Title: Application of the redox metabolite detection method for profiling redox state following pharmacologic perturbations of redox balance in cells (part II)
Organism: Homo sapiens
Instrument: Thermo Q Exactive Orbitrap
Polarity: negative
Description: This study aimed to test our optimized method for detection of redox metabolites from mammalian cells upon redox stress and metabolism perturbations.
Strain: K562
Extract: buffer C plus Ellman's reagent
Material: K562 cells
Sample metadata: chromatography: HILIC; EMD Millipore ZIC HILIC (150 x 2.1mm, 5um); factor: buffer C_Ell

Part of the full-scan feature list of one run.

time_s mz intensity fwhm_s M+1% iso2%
359 147.030 7.9e5 11 - -
359 226.997 5.8e5 20 11 33
359 178.992 1.2e5 30 - -
359 193.024 6.9e4 28 - -
359 628.944 5.6e4 26 - -
361 340.071 1.0e5 14 - -
361 612.949 7.7e4 16 - -
363 225.065 2.4e5 18 19 -
363 194.991 1.2e5 19 - -
363 399.082 7.9e4 13 - -
363 415.010 7.7e4 17 8 -
363 152.003 7.0e4 30 - -
363 188.036 6.3e4 11 - -
363 245.039 6.2e4 14 - -
363 131.024 6.0e4 24 - -
363 320.082 5.5e4 8 - -
364 347.026 7.4e5 17 16 4
365 214.120 4.7e5 17 - -
365 429.153 1.7e5 22 - -
365 608.976 1.4e5 23 32 -
365 129.056 1.3e5 41 - -
365 115.004 9.4e4 32 - -
365 525.119 9.3e4 30 - -
365 322.060 6.4e4 14 - -
365 856.890 6.3e4 22 - -
365 98.025 6.2e4 24 - -
368 99.009 8.8e5 32 - -
368 190.036 7.2e5 30 8 -
368 85.030 6.8e5 52 - -
368 112.988 6.4e5 15 - -
368 102.020 2.2e5 26 - -
368 354.108 1.5e5 14 22 -
368 250.034 1.2e5 16 - -
368 364.053 1.2e5 16 25 -
368 355.053 1.1e5 24 - -
368 643.021 1.0e5 12 28 -
368 100.041 6.0e4 22 - -
368 176.028 5.7e4 26 - -
368 175.014 5.7e4 20 - -
368 204.080 5.6e4 11 - -
370 111.009 9.5e5 65 7 -
370 233.031 8.1e5 30 9 -
370 154.058 3.7e5 15 - -
370 256.020 1.6e5 15 - -
370 401.058 1.4e5 15 18 -
370 272.026 1.4e5 13 - -
370 237.008 1.2e5 16 - -
370 116.051 7.9e4 17 - -
370 110.025 7.4e4 26 - -
370 287.008 6.9e4 17 - -
370 290.945 6.4e4 16 - -
370 384.051 5.8e4 20 - -
370 517.212 5.7e4 13 - -
370 135.045 5.6e4 20 - -
370 152.036 5.5e4 20 - -
372 280.044 1.6e5 17 - -
372 158.127 7.4e4 26 - -
372 264.013 7.2e4 17 - -
372 127.004 6.8e4 26 - -
374 324.034 2.4e5 18 - -
374 177.041 1.9e5 39 - -
374 567.973 1.5e5 23 24 -
374 183.987 1.4e5 13 - -
374 270.102 1.3e5 29 - -
374 268.044 9.6e4 22 - -
374 213.997 8.7e4 13 - -
374 606.960 7.3e4 37 - -
374 475.059 6.1e4 17 - -
374 210.039 5.5e4 17 - -
376 685.206 5.1e5 16 33 8
376 342.097 3.7e5 15 43 -
376 190.010 1.0e5 24 - -
377 273.077 5.8e4 11 - -
378 213.013 7.1e5 22 - -
378 146.966 3.4e5 13 - -
378 253.032 2.0e5 15 - -
378 501.925 1.1e5 11 18 -
378 234.995 8.5e4 8 - -
378 90.971 8.3e4 28 - -
378 334.096 7.4e4 12 - -
378 185.155 6.2e4 26 - -
378 141.017 5.7e4 15 - -
380 301.042 1.3e5 12 - -
381 217.083 9.7e5 11 - -
381 364.039 1.7e5 10 - -
381 471.951 1.0e5 3 - -
381 342.045 7.5e4 14 - -
381 515.063 6.7e4 4 - -
381 368.108 5.4e4 4 - -
383 121.051 4.8e5 17 - -
383 430.085 3.7e5 6 11 -
383 181.072 2.6e5 13 - -
383 584.978 2.5e5 6 11 -
383 537.998 2.4e5 8 52 -
383 409.110 1.3e5 6 - -
383 579.001 1.2e5 14 17 -
383 352.214 1.2e5 21 - -
383 402.947 1.1e5 5 - -
383 265.148 1.1e5 6 - -
383 323.063 9.6e4 8 - -
